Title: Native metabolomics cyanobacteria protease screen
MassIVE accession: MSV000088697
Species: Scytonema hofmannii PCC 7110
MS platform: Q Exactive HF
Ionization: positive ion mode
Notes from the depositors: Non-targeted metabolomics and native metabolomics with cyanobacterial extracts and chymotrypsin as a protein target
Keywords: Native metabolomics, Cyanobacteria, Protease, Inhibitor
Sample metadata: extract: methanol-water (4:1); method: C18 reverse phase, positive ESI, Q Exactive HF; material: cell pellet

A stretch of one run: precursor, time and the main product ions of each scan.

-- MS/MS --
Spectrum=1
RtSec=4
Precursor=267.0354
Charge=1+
|ProductMz|Relative intensity|
|---:|---:|
|267.0346|21|
|265.0196|23|
|253.9545|3|
|252.9832|28|
|251.0025|8|
|250.9690|5|
|248.9883|5|
|247.0125|6|
|240.9472|7|
|229.0016|39|
|227.0224|15|
|225.0427|6|
|211.0268|5|
|192.9813|2|
|91.0579|93|
|75.0266|2|
|73.0474|100|
|61.0110|3|

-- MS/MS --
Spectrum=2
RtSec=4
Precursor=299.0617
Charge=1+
|ProductMz|Relative intensity|
|---:|---:|
|285.0282|100|
|283.0506|11|
|268.9970|39|
|227.0414|13|
|224.2179|14|
|110.1196|11|
|103.9609|10|
|91.0579|22|
|73.0475|27|

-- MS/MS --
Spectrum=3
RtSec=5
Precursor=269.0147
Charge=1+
|ProductMz|Relative intensity|
|---:|---:|
|266.9958|94|
|254.9818|20|
|254.9564|30|
|253.9537|14|
|253.0033|8|
|249.0099|8|
|240.9453|8|
|230.9971|27|
|228.9990|23|
|227.0395|11|
|117.9596|7|
|93.0539|22|
|91.0579|94|
|75.0436|26|
|74.0466|13|
|73.0474|100|

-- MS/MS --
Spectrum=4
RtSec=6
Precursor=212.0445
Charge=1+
|ProductMz|Relative intensity|
|---:|---:|
|212.0466|100|
|210.0278|51|
|113.0238|37|
|70.0997|38|

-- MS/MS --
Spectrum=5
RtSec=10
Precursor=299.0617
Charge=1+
|ProductMz|Relative intensity|
|---:|---:|
|285.0294|100|
|283.0503|14|
|268.9955|33|
|240.7488|11|
|225.0437|13|
|222.8025|14|
|91.0578|13|
|73.0476|32|
|59.0633|14|

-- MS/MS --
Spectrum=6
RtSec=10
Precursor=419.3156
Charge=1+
|ProductMz|Relative intensity|
|---:|---:|
|149.0234|96|
|85.1017|63|
|71.0861|100|
|57.0706|47|

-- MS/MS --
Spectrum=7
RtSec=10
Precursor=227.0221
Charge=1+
|ProductMz|Relative intensity|
|---:|---:|
|95.0140|70|
|94.0101|77|
|69.0704|100|
|57.0704|98|

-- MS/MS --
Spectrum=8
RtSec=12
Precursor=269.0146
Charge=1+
|ProductMz|Relative intensity|
|---:|---:|
|266.9953|69|
|254.9565|34|
|253.9521|12|
|236.9511|6|
|230.9989|33|
|228.9995|12|
|221.8264|12|
|119.0193|6|
|93.0540|23|
|92.0567|8|
|91.0579|100|
|75.0438|20|
|74.0465|7|
|73.0474|90|

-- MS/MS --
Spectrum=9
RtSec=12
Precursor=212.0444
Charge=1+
|ProductMz|Relative intensity|
|---:|---:|
|212.0463|100|
|101.0071|28|
|51.9019|29|

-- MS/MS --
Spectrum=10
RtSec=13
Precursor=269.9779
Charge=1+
|ProductMz|Relative intensity|
|---:|---:|
|269.9766|100|
|267.9979|7|
|231.9982|2|
|227.1330|2|
|223.2619|2|
|208.1254|2|
|96.9756|2|
|93.0541|3|
|91.0572|5|
|73.0473|4|

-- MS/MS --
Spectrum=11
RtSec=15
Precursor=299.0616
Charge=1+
|ProductMz|Relative intensity|
|---:|---:|
|285.0288|100|
|268.9975|43|
|267.0149|13|
|248.0923|15|
|91.0575|12|
|74.0988|11|
|73.0475|25|

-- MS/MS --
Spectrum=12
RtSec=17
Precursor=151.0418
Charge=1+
|ProductMz|Relative intensity|
|---:|---:|
|140.9824|37|
|131.9527|71|
|128.0185|34|
|123.1162|38|
|123.0806|51|
|117.9662|100|
|116.9661|86|
|109.0648|52|
|81.9454|55|
|79.9355|31|
|68.9354|36|

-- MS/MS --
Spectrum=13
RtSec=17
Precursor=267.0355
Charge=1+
|ProductMz|Relative intensity|
|---:|---:|
|267.0342|21|
|265.0192|19|
|259.0280|4|
|252.9830|28|
|251.0034|8|
|247.0115|5|
|240.9465|5|
|229.0015|30|
|227.0218|13|
|225.0422|5|
|224.9786|10|
|223.0274|5|
|220.2538|12|
|211.0261|7|
|193.0508|4|
|91.0579|100|
|75.0263|4|
|73.0475|93|

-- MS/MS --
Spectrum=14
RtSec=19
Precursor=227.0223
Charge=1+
|ProductMz|Relative intensity|
|---:|---:|
|227.0212|100|
|210.9899|38|
|113.9635|33|
|83.0861|33|
|69.0704|42|
|55.0551|25|

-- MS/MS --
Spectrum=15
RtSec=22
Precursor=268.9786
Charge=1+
|ProductMz|Relative intensity|
|---:|---:|
|268.9779|100|
|266.9985|4|
|230.7924|2|
|224.2221|3|
|91.0578|3|

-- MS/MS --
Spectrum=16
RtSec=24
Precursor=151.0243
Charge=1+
|ProductMz|Relative intensity|
|---:|---:|
|151.0243|100|
|123.0817|21|
|117.9659|24|
|116.9674|18|
|109.1012|36|
|109.0651|29|
|105.0699|30|
|95.0859|51|
|93.0377|19|
|81.0705|59|
|80.9455|23|
|58.9279|18|

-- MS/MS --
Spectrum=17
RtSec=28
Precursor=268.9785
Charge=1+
|ProductMz|Relative intensity|
|---:|---:|
|268.9778|100|
|266.9991|4|
|254.9614|3|
|228.9972|2|
|116.0785|1|
|89.8982|2|

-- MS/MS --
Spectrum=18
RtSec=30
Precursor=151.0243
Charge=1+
|ProductMz|Relative intensity|
|---:|---:|
|151.0248|100|
|123.0802|23|
|109.1012|37|
|109.0648|42|
|95.0860|73|
|95.0494|37|
|81.0705|30|
|79.8931|22|
|67.0550|23|

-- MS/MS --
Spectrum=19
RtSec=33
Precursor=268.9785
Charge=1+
|ProductMz|Relative intensity|
|---:|---:|
|268.9781|100|
|266.9987|3|
|254.9626|2|
|237.8135|2|
|220.2144|4|
|183.7933|1|
|171.1554|1|
|127.9508|2|

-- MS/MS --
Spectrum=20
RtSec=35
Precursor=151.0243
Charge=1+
|ProductMz|Relative intensity|
|---:|---:|
|151.0244|100|
|117.9664|29|
|109.1016|37|
|109.0650|30|
|107.0860|24|
|105.0704|21|
|98.9854|18|
|95.0861|37|
|91.0579|22|
|81.0704|34|
|76.0743|16|

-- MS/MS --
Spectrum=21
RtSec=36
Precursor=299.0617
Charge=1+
|ProductMz|Relative intensity|
|---:|---:|
|299.0618|100|
|285.0286|14|
|283.0298|18|
|281.0537|5|
|73.0473|5|
|64.9904|4|

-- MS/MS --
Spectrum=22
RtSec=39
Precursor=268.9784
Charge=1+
|ProductMz|Relative intensity|
|---:|---:|
|268.9779|100|
|266.9985|4|
|260.9310|2|
|254.9641|2|
|224.2289|3|
|219.9989|2|
|213.2535|2|

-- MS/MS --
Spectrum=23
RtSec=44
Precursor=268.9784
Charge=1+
|ProductMz|Relative intensity|
|---:|---:|
|268.9780|100|
|267.0005|2|
|253.9531|2|
|224.2287|3|
|129.9907|2|
|115.0279|1|
|89.8954|1|

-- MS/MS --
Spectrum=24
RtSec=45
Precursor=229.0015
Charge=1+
|ProductMz|Relative intensity|
|---:|---:|
|229.0007|100|
|221.2478|7|
|218.2605|4|
|91.9565|5|
|66.9469|6|

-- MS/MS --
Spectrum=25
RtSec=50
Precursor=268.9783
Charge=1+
|ProductMz|Relative intensity|
|---:|---:|
|268.9780|100|
|220.1253|8|
|219.0164|3|
|132.9873|8|
|77.0260|3|

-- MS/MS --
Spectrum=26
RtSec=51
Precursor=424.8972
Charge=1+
|ProductMz|Relative intensity|
|---:|---:|
|303.3271|6|
|288.9221|11|
|268.2689|2|
|220.9346|51|
|106.9515|5|
|90.9771|100|
|77.0673|3|

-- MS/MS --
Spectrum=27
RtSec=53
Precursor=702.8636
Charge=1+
|ProductMz|Relative intensity|
|---:|---:|
|362.9262|5|
|294.9392|2|
|226.9514|100|
|158.9641|62|
|90.9771|71|

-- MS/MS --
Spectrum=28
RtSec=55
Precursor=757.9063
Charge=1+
|ProductMz|Relative intensity|
|---:|---:|
|690.2114|2|
|528.1533|2|
|527.1575|3|
|460.0755|2|
|417.9689|10|
|365.1047|2|
|349.9796|8|
|303.3258|6|
|282.0300|3|
|281.9937|100|
|214.0063|73|
|180.9424|2|
|178.0083|6|
|90.9768|2|
|62.9825|3|

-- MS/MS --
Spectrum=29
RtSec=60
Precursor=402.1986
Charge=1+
|ProductMz|Relative intensity|
|---:|---:|
|402.1984|56|
|244.3271|5|
|226.1300|100|
|218.6533|16|
|190.1788|4|
|154.4425|4|
|111.6752|4|
|50.7034|5|

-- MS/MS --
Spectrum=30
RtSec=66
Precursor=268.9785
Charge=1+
|ProductMz|Relative intensity|
|---:|---:|
|268.9779|100|
|159.1631|4|
|105.8466|3|
|60.9532|3|

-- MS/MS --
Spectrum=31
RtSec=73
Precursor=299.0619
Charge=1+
|ProductMz|Relative intensity|
|---:|---:|
|299.0625|100|
|285.0307|15|
|283.0307|25|
|219.8054|6|
|219.0498|18|
|219.0242|11|
|98.1122|6|
|54.0653|7|

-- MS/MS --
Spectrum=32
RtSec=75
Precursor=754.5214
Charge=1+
|ProductMz|Relative intensity|
|---:|---:|
|552.8553|5|
|398.2153|4|
|327.2633|6|
|303.3269|6|
|218.0282|10|
|218.0025|12|
|210.1810|22|
|74.0971|100|

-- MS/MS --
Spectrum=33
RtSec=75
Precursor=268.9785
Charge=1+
|ProductMz|Relative intensity|
|---:|---:|
|268.9783|100|
|224.2612|3|
|137.0459|81|

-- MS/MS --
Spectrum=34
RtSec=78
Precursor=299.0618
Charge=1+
|ProductMz|Relative intensity|
|---:|---:|
|299.0616|100|
|285.0285|12|
|283.0271|20|
|266.9971|4|
|177.1712|4|

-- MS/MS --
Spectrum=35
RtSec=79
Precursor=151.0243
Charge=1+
|ProductMz|Relative intensity|
|---:|---:|
|151.0242|10|
|146.8730|2|
|138.9513|2|
|136.0357|2|
|128.0197|2|
|120.9407|4|
|117.9662|3|
|105.0700|3|
|95.0861|3|
|91.0579|100|
|81.0706|3|
|75.0269|3|
|73.0474|63|
|72.9380|3|
|67.0547|2|
|61.0113|9|

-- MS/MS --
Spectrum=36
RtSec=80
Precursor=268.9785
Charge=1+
|ProductMz|Relative intensity|
|---:|---:|
|268.9782|100|
|266.9974|3|
|224.2480|3|
|160.8174|3|
|137.0460|7|

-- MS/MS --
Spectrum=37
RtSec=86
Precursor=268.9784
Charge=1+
|ProductMz|Relative intensity|
|---:|---:|
|268.9782|100|
|222.8260|3|
|137.0455|2|

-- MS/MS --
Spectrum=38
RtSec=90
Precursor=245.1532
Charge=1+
|ProductMz|Relative intensity|
|---:|---:|
|220.8091|12|
|95.0538|4|
|74.0971|100|
|57.0709|11|

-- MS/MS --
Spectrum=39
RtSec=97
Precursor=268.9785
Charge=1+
|ProductMz|Relative intensity|
|---:|---:|
|268.9778|100|
|266.9964|3|
|247.0875|2|
|115.8415|2|

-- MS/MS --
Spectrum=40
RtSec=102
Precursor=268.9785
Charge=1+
|ProductMz|Relative intensity|
|---:|---:|
|268.9781|100|
|224.2459|3|
|198.6453|2|
|134.9290|2|
|87.3107|2|
|65.4442|2|
|64.7553|2|

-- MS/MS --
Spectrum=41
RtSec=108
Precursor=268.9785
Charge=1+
|ProductMz|Relative intensity|
|---:|---:|
|268.9780|100|
|170.1344|3|
|103.0881|2|
|66.0394|2|

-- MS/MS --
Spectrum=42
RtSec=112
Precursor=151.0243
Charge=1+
|ProductMz|Relative intensity|
|---:|---:|
|151.0245|90|
|128.0191|14|
|117.9668|23|
|95.0861|23|
|93.0375|15|
|91.0578|100|
|73.0474|74|
|61.0113|17|

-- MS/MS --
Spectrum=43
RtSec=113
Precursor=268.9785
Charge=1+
|ProductMz|Relative intensity|
|---:|---:|
|268.9781|100|
|266.9969|4|
|200.9409|2|
|161.9622|2|
|113.1375|2|
|100.0452|2|
|89.0409|2|
|81.9746|2|

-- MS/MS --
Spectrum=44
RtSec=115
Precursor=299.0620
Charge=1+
|ProductMz|Relative intensity|
|---:|---:|
|299.0617|100|
|285.0292|9|
|283.0296|21|
|221.2820|11|
|136.0620|8|
|91.0577|10|

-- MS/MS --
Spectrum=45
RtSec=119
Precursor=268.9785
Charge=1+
|ProductMz|Relative intensity|
|---:|---:|
|268.9776|100|
|267.0005|5|
|220.2196|2|
|220.1994|5|

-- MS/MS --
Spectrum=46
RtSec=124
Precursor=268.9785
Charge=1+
|ProductMz|Relative intensity|
|---:|---:|
|268.9780|100|
|220.2154|6|
|211.0107|2|
|192.0670|2|
|95.1196|2|

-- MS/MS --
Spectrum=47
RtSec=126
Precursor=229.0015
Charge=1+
|ProductMz|Relative intensity|
|---:|---:|
|229.0009|100|
|221.2605|13|
|217.1439|6|
|190.9854|7|
|135.9715|6|
|52.0177|7|

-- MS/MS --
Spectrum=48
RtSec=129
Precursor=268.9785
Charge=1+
|ProductMz|Relative intensity|
|---:|---:|
|268.9779|100|
|266.9987|3|
|235.9653|2|
|220.2031|6|

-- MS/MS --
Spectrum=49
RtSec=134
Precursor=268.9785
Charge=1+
|ProductMz|Relative intensity|
|---:|---:|
|268.9778|100|
|266.9985|3|
|220.2202|5|
|220.1985|3|

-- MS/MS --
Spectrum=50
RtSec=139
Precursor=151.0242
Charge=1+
|ProductMz|Relative intensity|
|---:|---:|
|151.0240|100|
|117.9665|20|
|109.0653|19|
|91.0578|68|
|81.0703|19|
|73.0473|49|

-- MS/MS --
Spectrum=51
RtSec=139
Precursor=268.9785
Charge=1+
|ProductMz|Relative intensity|
|---:|---:|
|268.9778|100|
|220.2055|5|
|65.9422|2|
|61.8864|2|

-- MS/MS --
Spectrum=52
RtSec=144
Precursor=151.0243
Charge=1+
|ProductMz|Relative intensity|
|---:|---:|
|151.0244|100|
|136.0643|17|
|128.0190|23|
|117.9661|20|
|116.9661|23|
|110.8450|14|
|109.0650|26|
|105.0703|18|
|95.0858|24|
|95.0494|23|
|91.0578|50|
|82.0136|14|
|75.0264|16|
|73.0474|37|

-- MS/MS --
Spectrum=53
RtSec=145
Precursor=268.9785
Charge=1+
|ProductMz|Relative intensity|
|---:|---:|
|268.9782|100|
|266.9998|3|
|254.9642|3|
|220.2023|6|
|204.1592|2|
|58.0657|2|

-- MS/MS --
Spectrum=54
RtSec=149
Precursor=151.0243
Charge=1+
|ProductMz|Relative intensity|
|---:|---:|
|151.0245|100|
|140.9826|20|
|136.0633|56|
|117.9666|23|
|109.0656|21|
|91.0578|56|
|81.0708|22|
|75.0268|23|
|73.0473|44|

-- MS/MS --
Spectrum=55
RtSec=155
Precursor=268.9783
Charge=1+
|ProductMz|Relative intensity|
|---:|---:|
|268.9780|100|
|254.9646|2|
|110.0354|2|
|101.9700|2|

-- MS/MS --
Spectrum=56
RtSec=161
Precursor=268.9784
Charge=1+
|ProductMz|Relative intensity|
|---:|---:|
|268.9780|100|
|266.9988|2|
|245.2927|2|
|224.2408|3|

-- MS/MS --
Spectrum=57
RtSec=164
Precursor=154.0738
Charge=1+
|ProductMz|Relative intensity|
|---:|---:|
|154.0736|12|
|136.0628|3|
|130.9820|100|
|125.0710|7|
|116.9665|18|
|112.9713|3|
|108.0442|2|
|80.9455|3|

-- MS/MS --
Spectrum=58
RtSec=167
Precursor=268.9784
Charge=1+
|ProductMz|Relative intensity|
|---:|---:|
|268.9781|100|
|266.9981|3|
|257.8687|2|
|128.0702|2|
|124.1269|2|

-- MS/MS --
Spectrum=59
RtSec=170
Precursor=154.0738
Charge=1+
|ProductMz|Relative intensity|
|---:|---:|
|154.0739|14|
|137.0469|2|
|136.0634|3|
|130.9820|100|
|125.0715|9|
|116.9666|20|
|112.9717|3|
|109.9591|2|
|108.0449|3|
|98.9564|3|
|80.9456|3|

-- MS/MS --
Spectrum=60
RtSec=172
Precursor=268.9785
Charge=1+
|ProductMz|Relative intensity|
|---:|---:|
|268.9778|100|
|78.1233|2|
|75.5266|3|
|71.9651|3|
